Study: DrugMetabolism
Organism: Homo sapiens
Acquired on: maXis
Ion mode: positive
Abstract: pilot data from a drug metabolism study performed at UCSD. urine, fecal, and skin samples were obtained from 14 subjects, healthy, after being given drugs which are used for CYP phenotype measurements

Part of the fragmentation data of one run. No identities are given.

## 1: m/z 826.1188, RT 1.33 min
188.075:15 205.099:30 206.100:7 269.933:6 349.982:8 381.976:6 475.992:9 488.896:5 499.896:7 537.034:6 540.987:5 613.890:9 620.525:6 621.051:6 621.442:7 622.032:100 622.389:6 623.033:35 624.038:9 644.010:8 693.880:8 777.965:7

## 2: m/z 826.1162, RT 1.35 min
188.074:14 189.078:5 190.073:3 205.066:4 205.101:21 206.100:8 288.931:4 354.934:3 530.905:4 540.006:3 561.962:7 622.027:100 623.041:14 624.114:4 642.439:6 643.980:6 691.835:3 702.695:3 705.849:3 756.799:5 757.013:3 778.457:4

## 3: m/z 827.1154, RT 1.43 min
146.052:3 188.069:22 189.073:5 204.087:3 205.096:23 206.102:4 209.085:3 249.056:3 354.936:3 418.051:3 449.999:4 558.029:4 620.788:3 622.029:100 623.049:11 624.043:3 690.493:3 693.872:3 723.796:3 727.129:3 767.902:3 792.052:3

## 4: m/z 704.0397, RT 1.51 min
124.035:5 220.931:6 249.056:4 394.898:5 410.796:5 440.859:5 462.980:5 552.850:4 597.967:3 617.377:5 639.810:3 639.899:4 640.344:4 644.014:100 645.003:19 645.837:4 647.016:3 665.981:5

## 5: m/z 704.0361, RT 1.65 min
80.950:6 84.079:4 167.033:5 317.926:4 327.896:6 359.843:3 398.829:4 435.708:4 435.747:4 602.016:7 608.006:4 611.916:5 628.889:3 631.797:4 643.947:11 644.011:100 645.015:11 645.999:6 685.944:3

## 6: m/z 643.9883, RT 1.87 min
255.153:71 258.931:94 302.933:86 314.829:71 342.901:83 356.984:69 446.982:63 448.843:89 456.941:66 488.906:100 506.736:54 525.913:71 530.734:80 562.823:66 580.601:57 582.803:51 582.937:57 584.870:83 601.083:54 604.732:60 613.013:100 617.941:97

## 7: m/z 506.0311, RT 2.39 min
131.069:15 159.090:28 160.096:19 169.074:14 171.075:10 173.125:11 189.025:11 198.122:12 288.204:16 365.223:14 387.737:11 433.121:13 440.243:13 459.247:33 459.919:18 488.285:11 488.327:12 489.328:16 498.786:14 501.514:11 502.290:12 506.031:100

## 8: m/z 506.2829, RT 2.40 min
129.069:9 129.101:27 147.078:8 157.107:9 159.082:9 198.125:9 225.165:10 272.123:12 288.202:14 339.204:9 409.006:11 414.202:9 416.240:16 438.952:9 448.910:9 459.249:45 482.255:11 488.310:24 495.533:11 501.785:8 502.040:9 506.282:100

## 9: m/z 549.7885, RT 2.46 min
110.069:17 130.102:7 157.110:7 159.081:5 183.090:5 288.147:7 296.148:11 297.156:11 353.173:8 357.139:6 372.973:5 375.150:6 404.952:7 471.979:9 477.062:8 484.895:5 488.348:6 495.186:7 504.434:5 533.286:9 540.798:6 549.786:100

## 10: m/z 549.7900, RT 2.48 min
110.067:16 130.086:6 155.078:7 159.090:9 224.967:9 228.114:7 283.958:10 324.144:15 324.996:5 438.980:8 439.924:6 473.114:6 481.258:8 494.868:6 517.300:6 531.013:7 531.758:8 534.042:7 537.774:8 541.915:11 544.223:6 549.790:100

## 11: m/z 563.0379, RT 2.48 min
138.055:9 156.014:8 239.060:10 293.012:100 294.018:9 295.009:23 311.032:13 311.070:5 408.868:11 414.916:5 450.801:10 460.009:9 474.957:9 482.924:5 496.876:9 508.948:8 512.024:7 515.732:5 520.936:10 560.288:6 560.783:9

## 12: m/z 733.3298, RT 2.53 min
120.002:18 145.060:19 175.122:19 187.071:29 242.079:18 243.149:27 244.081:18 385.154:17 428.130:21 438.113:23 445.248:72 446.263:16 561.183:18 562.224:16 602.283:22 645.271:17 645.333:79 646.325:18 673.016:17 709.249:24 724.324:29 733.331:100

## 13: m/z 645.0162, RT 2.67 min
272.143:86 346.930:59 396.986:53 398.855:49 447.151:55 472.346:76 473.769:45 485.882:100 488.083:61 505.803:53 513.102:45 513.323:80 541.073:43 561.887:37 586.944:39 599.372:33 600.851:39 622.039:39 643.362:73 645.021:67

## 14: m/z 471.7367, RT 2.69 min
110.072:81 112.083:74 132.992:64 155.001:88 173.130:52 209.166:90 252.122:52 303.145:86 320.893:69 378.930:40 392.192:100 398.997:93 406.991:52 411.002:38 422.001:79 435.324:76 450.978:83 451.129:52 453.336:64 454.359:40 457.213:86

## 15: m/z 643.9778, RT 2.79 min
135.006:100 144.989:74 228.955:54 256.837:68 337.946:50 359.292:68 396.102:32 397.909:62 413.753:60 482.791:40 499.794:56 523.824:52 526.608:78 550.862:74 564.044:36 582.007:44 583.867:76 587.938:40 641.030:84

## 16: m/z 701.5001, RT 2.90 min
121.089:6 175.036:4 228.021:4 348.105:4 353.029:4 453.932:4 479.213:6 481.895:5 486.075:10 491.270:5 499.928:6 506.795:5 541.022:5 544.246:4 601.780:5 641.018:5 641.220:5 644.011:100 644.984:4 645.020:19 673.039:4 680.793:5

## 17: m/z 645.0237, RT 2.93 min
210.943:86 328.914:86 343.021:65 370.027:49 407.222:60 440.836:42 464.920:77 473.802:60 514.252:40 528.946:86 539.802:51 542.130:56 585.224:63 592.841:47 614.200:44 638.180:100

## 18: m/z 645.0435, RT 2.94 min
314.822:38 380.938:54 386.205:42 388.957:33 406.091:54 438.306:65 453.138:38 494.162:35 553.797:48 562.935:38 581.000:48 587.244:81 602.018:100 634.257:50

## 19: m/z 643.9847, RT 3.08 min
218.136:53 234.930:57 295.098:66 297.882:57 343.946:60 414.924:51 469.887:58 540.795:74 542.161:68 561.935:38 565.197:60 575.208:58 580.212:40 583.005:51 610.675:100

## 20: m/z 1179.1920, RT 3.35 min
126.055:16 161.092:17 170.083:16 186.077:18 204.085:39 256.083:14 274.092:100 292.102:43 993.029:15 1045.571:18 1061.912:23 1067.712:18 1082.520:14 1086.517:15 1097.580:15 1122.035:16 1140.654:16 1166.453:17 1169.578:18 1169.984:15 1170.301:16

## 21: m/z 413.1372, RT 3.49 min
142.939:100 144.937:14 148.002:5 148.118:7 267.099:7 271.202:8 286.158:11 288.078:9 293.048:8 294.978:11 297.235:9 312.837:10 323.034:13 339.238:10 352.156:7 352.174:8 355.094:6

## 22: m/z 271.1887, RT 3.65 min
107.084:6 135.000:3 195.130:4 211.127:2 213.114:3 228.965:4 248.055:4 255.158:5 256.261:3 271.187:100

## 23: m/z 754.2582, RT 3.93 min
227.986:6 286.131:21 287.137:25 299.139:100 300.141:17 333.333:7 342.166:6 376.762:5 416.804:5 423.155:5 434.137:6 438.120:11 450.116:26 451.122:6 452.130:6 468.130:6 482.111:5 584.260:48 584.350:6 585.266:32 615.218:6 751.975:6

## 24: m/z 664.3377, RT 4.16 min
152.071:15 161.099:15 361.280:20 385.830:21 417.903:18 478.872:16 535.284:16 552.533:22 552.857:16 580.306:70 605.987:17 621.624:24 622.020:100 628.336:24 629.264:16 629.332:18 643.007:18 644.989:15 646.338:28 660.768:17 662.347:20 664.343:63

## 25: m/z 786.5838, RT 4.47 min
125.005:12 184.042:6 184.073:100 216.095:9 303.036:11 317.940:6 342.408:6 381.017:6 434.299:8 450.363:7 504.670:7 520.062:7 548.972:9 561.031:10 567.019:6 585.645:6 655.678:8 669.479:7 753.087:6 765.002:7 771.112:10 786.589:13

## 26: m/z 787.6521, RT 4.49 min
124.999:8 184.073:100 345.156:4 348.897:6 430.059:5 439.244:5 497.299:5 501.514:5 559.661:7 597.089:7 640.913:5 651.505:6 655.043:5 665.438:6 670.737:6 689.653:6 715.054:7 721.807:5 724.532:5 725.556:6 744.979:6 763.852:6

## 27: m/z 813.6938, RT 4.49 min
120.082:5 139.062:5 184.073:100 186.087:5 199.072:5 209.082:4 291.957:6 381.803:3 465.825:4 494.912:4 580.648:3 610.600:4 627.524:3 637.100:4 663.085:5 700.951:6 736.624:3 739.705:3 750.557:4 758.810:4 795.468:7 813.689:23

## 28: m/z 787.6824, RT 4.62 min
81.023:4 146.958:3 158.961:4 162.906:3 184.074:100 185.077:8 221.062:4 321.239:4 415.104:3 471.216:4 516.176:3 569.675:3 591.337:4 650.574:3 688.085:5 691.666:5 707.477:4 718.546:4 726.109:4 744.980:4 752.661:4 785.703:4

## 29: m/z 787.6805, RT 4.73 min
124.999:2 183.088:3 184.073:100 185.068:4 200.056:2 297.243:2 331.167:3 362.178:2 380.315:3 386.816:3 414.230:3 425.760:3 458.239:3 480.095:2 553.396:3 590.906:4 598.920:2 651.884:2 675.853:2 709.944:2 754.150:3 787.678:26

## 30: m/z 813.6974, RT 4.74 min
184.072:100 185.053:2 186.080:2 298.316:2 371.164:2 412.210:3 499.777:2 514.597:3 524.363:2 590.615:2 604.759:2 613.372:2 645.763:2 692.567:2 705.284:2 718.580:2 737.083:4 752.610:2 795.685:3 795.922:2 806.267:2 810.649:2

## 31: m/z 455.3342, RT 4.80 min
184.895:5 199.869:10 219.793:6 221.918:7 223.168:5 259.199:10 284.818:4 357.208:5 363.253:4 364.921:10 365.287:5 371.802:7 402.003:7 411.738:5 418.189:6 419.347:9 426.725:5 437.286:8 455.331:100

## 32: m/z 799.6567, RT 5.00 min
184.039:4 184.072:100 185.079:4 317.199:3 329.191:3 377.255:3 400.318:3 433.261:3 469.111:3 507.180:3 520.503:3 550.820:4 566.266:3 600.817:3 603.590:3 610.569:3 633.625:3 712.592:3 716.587:3 796.551:4 797.648:3 799.665:14

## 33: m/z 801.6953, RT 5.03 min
125.083:3 166.026:3 184.028:2 184.073:100 185.076:11 189.090:3 206.872:3 240.967:3 347.135:3 438.269:3 457.224:3 466.808:3 482.726:4 505.034:3 659.109:3 660.248:4 709.229:3 724.037:3 730.966:3 785.442:3 799.665:11 801.687:23

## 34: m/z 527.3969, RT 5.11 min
117.959:79 199.025:68 273.217:100 346.264:74 389.966:70 393.367:38 402.733:40 404.301:45 448.163:43 448.665:38 448.758:38 457.921:57 458.716:70 460.981:55 462.766:64 478.087:45 479.251:94 479.403:57 486.252:62 489.377:43 508.307:49 525.435:77

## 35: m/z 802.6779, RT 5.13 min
184.073:100 185.076:4 371.769:3 428.803:2 443.144:2 509.068:3 616.933:2 667.250:3 679.989:2 714.756:2 715.202:3 718.525:3 723.305:2 731.189:2 743.471:3 755.961:2 768.935:2 783.675:2 799.664:9 800.518:3 800.674:4 802.685:15

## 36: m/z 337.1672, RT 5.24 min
86.096:8 156.980:9 157.016:16 170.993:17 181.051:9 185.013:19 187.009:10 189.005:16 195.032:7 197.013:15 199.032:10 211.086:9 213.015:10 221.085:7 222.985:7 225.041:22 227.047:7 239.061:13 253.052:7 312.195:7 335.153:8 337.165:100

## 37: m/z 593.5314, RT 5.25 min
133.089:7 185.097:7 223.009:7 230.980:7 245.220:9 279.230:13 283.045:6 305.248:7 326.218:6 354.264:8 415.345:7 419.337:8 426.145:6 549.028:7 569.950:7 575.517:23 576.477:6 576.519:13 590.402:7 591.376:13 591.457:13 593.534:100

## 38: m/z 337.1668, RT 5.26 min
156.977:4 165.018:4 170.996:5 174.988:6 179.035:5 185.011:13 187.002:5 189.004:5 191.001:4 193.052:6 195.069:5 199.005:6 201.004:6 203.017:4 205.052:6 211.032:6 225.042:10 241.054:4 253.078:7 267.091:6 335.155:13 337.167:100

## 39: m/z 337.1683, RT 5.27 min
170.995:27 171.030:8 185.012:17 187.007:11 189.007:17 199.026:9 201.003:13 203.019:16 215.022:11 219.066:8 223.021:11 225.039:20 227.037:10 229.037:10 230.034:9 235.096:9 239.053:20 241.072:11 253.068:17 335.151:7 335.223:8 337.165:100

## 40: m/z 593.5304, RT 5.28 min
125.092:9 154.962:8 205.155:11 245.221:9 246.230:8 247.241:9 264.274:8 344.223:10 370.170:8 372.230:12 389.329:12 439.210:9 513.551:7 527.957:7 555.446:10 567.322:8 575.115:9 575.523:33 576.532:10 577.521:9 590.448:12 593.537:100

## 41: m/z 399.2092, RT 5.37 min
76.933:7 131.088:11 184.078:7 185.115:7 193.078:6 223.002:6 239.058:6 244.223:5 262.204:6 263.252:8 264.271:5 290.261:5 293.100:5 330.809:5 334.849:6 347.988:5 351.183:5 368.782:13 371.330:7 377.007:6 397.187:11 399.210:100

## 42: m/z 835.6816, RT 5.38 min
87.098:21 111.020:24 146.980:31 184.071:100 185.080:20 276.167:23 384.739:21 448.187:25 496.263:27 535.335:26 552.213:20 559.169:19 576.522:22 577.520:49 608.339:19 616.483:19 649.322:25 652.605:56 776.591:88 777.599:39 778.624:22 833.646:42

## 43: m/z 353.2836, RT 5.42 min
95.017:23 111.119:30 113.079:57 135.117:29 155.015:24 163.112:31 167.181:20 170.989:24 174.991:43 198.999:24 229.859:25 240.174:28 295.124:20 295.281:49 307.223:22 313.146:25 313.297:91 331.306:100 332.305:24 349.185:31 351.184:35 351.253:25

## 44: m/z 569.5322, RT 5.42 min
239.235:2 281.299:1 283.281:1 310.310:3 311.318:2 312.314:1 313.291:2 317.249:1 329.346:1 361.229:1 377.335:1 423.342:1 442.316:1 525.299:1 526.309:1 549.421:1 551.525:9 552.525:3 560.502:1 566.582:1 567.404:4 569.533:100

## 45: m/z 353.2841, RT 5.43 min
75.024:18 83.084:30 93.037:16 99.061:17 109.049:18 135.089:24 170.996:23 177.163:17 183.048:16 185.009:19 187.025:18 209.079:29 218.206:16 313.292:42 314.292:23 331.175:46 331.303:100 332.310:32 349.189:35 349.308:26 350.192:24 351.215:24

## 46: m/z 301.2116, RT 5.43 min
84.053:3 112.116:2 126.954:2 192.067:2 212.238:2 216.857:3 219.207:1 239.242:2 240.240:4 256.263:2 257.247:3 258.250:11 261.006:1 276.262:3 299.184:4 301.211:100

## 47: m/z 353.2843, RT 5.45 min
114.079:4 123.046:4 147.093:5 156.980:4 171.000:4 182.153:4 198.998:5 199.066:5 209.084:4 215.012:6 223.110:5 243.090:5 256.222:4 271.094:4 310.318:5 313.287:11 331.181:7 331.303:38 349.191:13 349.319:12 351.276:6 353.280:100

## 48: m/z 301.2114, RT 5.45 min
86.104:7 95.090:5 107.045:9 137.132:5 162.123:5 184.891:5 207.175:6 220.868:4 241.242:11 257.242:5 258.255:35 275.119:7 299.180:12 299.360:7 301.215:100

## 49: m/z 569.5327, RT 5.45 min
113.079:1 185.075:1 243.061:2 282.297:3 311.317:3 312.331:1 317.253:2 318.254:2 334.174:1 366.192:1 401.133:2 422.250:2 443.813:2 450.367:1 532.302:1 551.522:5 552.517:3 566.442:3 566.565:2 567.316:1 567.401:6 569.532:100

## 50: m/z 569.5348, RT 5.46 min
81.074:4 239.126:4 239.217:5 277.220:4 282.296:4 282.947:4 283.283:7 312.130:4 318.235:6 394.108:5 431.810:5 526.307:4 529.269:4 531.457:9 549.441:5 551.532:7 552.537:6 566.383:4 566.445:4 566.566:12 567.386:8 569.534:100

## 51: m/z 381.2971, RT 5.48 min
132.994:8 134.967:8 158.976:11 170.992:21 175.008:8 176.001:15 185.009:37 189.005:20 190.995:9 197.057:17 199.003:14 199.027:31 205.015:10 249.121:8 337.169:14 338.348:17 339.094:9 339.186:44 341.184:25 357.194:44 379.217:8 381.299:100

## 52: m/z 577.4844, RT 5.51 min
123.121:12 147.115:17 149.134:13 183.143:27 184.072:27 246.230:16 250.995:15 263.204:16 277.223:15 285.224:14 321.290:13 352.163:12 400.264:12 435.360:20 436.804:12 437.306:15 463.382:23 559.463:16 560.465:20 560.523:18 575.435:27 577.484:100

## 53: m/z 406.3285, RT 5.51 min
153.088:6 184.076:29 235.194:8 262.254:8 264.269:8 266.275:6 321.089:6 357.249:7 360.316:13 361.318:6 368.408:6 380.159:6 398.338:7 404.133:5 406.332:100

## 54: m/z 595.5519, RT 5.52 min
110.105:15 161.127:13 167.073:13 179.138:12 217.187:12 223.135:14 279.221:16 305.237:14 313.336:17 337.172:17 389.331:18 391.201:52 418.352:16 419.349:20 428.787:15 435.187:14 461.361:18 556.446:26 557.454:40 575.461:16 576.471:38 595.547:100

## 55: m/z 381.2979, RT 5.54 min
113.128:5 184.072:8 221.027:5 239.059:5 255.080:6 257.079:4 263.117:7 278.137:6 336.157:5 337.158:6 339.183:4 344.115:5 357.193:6 361.199:8 363.328:7 381.299:100

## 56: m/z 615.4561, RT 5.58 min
184.072:6 192.176:4 199.031:4 264.274:2 296.239:3 335.167:3 337.239:4 339.268:3 345.210:3 349.291:5 381.310:3 385.219:4 393.301:3 435.809:4 447.350:2 483.133:2 499.077:5 520.360:4 523.966:3 600.470:3 613.452:19 615.457:100

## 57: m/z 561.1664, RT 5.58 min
175.093:35 196.068:36 215.181:32 216.975:30 244.848:37 280.939:32 282.303:77 283.191:78 300.308:37 307.136:31 309.326:54 310.308:100 327.344:33 334.999:34 339.249:82 461.024:30 474.279:42 506.168:45 526.323:31 559.393:31 559.415:37 559.512:61

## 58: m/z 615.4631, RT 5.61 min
112.120:4 141.161:5 184.072:8 211.091:4 221.109:4 279.962:5 281.245:6 299.132:4 315.137:9 317.208:4 337.231:6 338.234:9 341.211:6 358.763:4 369.179:4 435.309:5 435.792:7 441.309:5 447.361:5 464.992:5 613.438:19 615.462:100

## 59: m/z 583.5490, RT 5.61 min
122.937:27 133.984:26 179.072:31 269.197:30 277.893:24 299.150:41 314.283:27 317.295:25 327.185:30 330.769:28 345.320:34 418.322:26 419.394:25 420.805:25 438.308:25 525.407:30 544.329:28 565.545:32 580.345:31 580.484:38 581.343:26 583.550:100

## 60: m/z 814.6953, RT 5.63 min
184.073:100 185.076:4 186.080:1 811.661:1 812.620:3 814.688:15

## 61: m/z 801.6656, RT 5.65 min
184.073:100 185.077:5 278.824:2 287.070:1 298.125:1 425.728:2 429.083:1 429.418:1 507.413:1 545.220:1 548.318:1 599.323:1 599.853:2 688.534:1 711.190:1 747.077:2 749.005:1 754.160:1 797.316:1 798.428:2 798.645:1 799.675:5

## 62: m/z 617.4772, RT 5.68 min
99.080:6 269.942:7 290.928:8 331.952:9 335.216:18 336.222:6 338.240:6 339.245:6 351.008:6 393.969:22 395.962:6 415.972:6 475.993:10 477.988:15 513.899:6 540.004:24 558.016:9 603.160:5 605.038:6 615.355:6 615.462:100 617.480:72

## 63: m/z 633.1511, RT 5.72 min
228.049:5 299.062:8 335.158:6 355.062:8 357.073:16 358.071:8 359.784:8 361.036:13 371.100:15 371.210:6 372.096:10 373.109:9 447.119:17 456.921:5 523.263:7 547.423:5 554.626:6 559.153:8 573.309:5 587.479:5 631.517:13 633.149:100
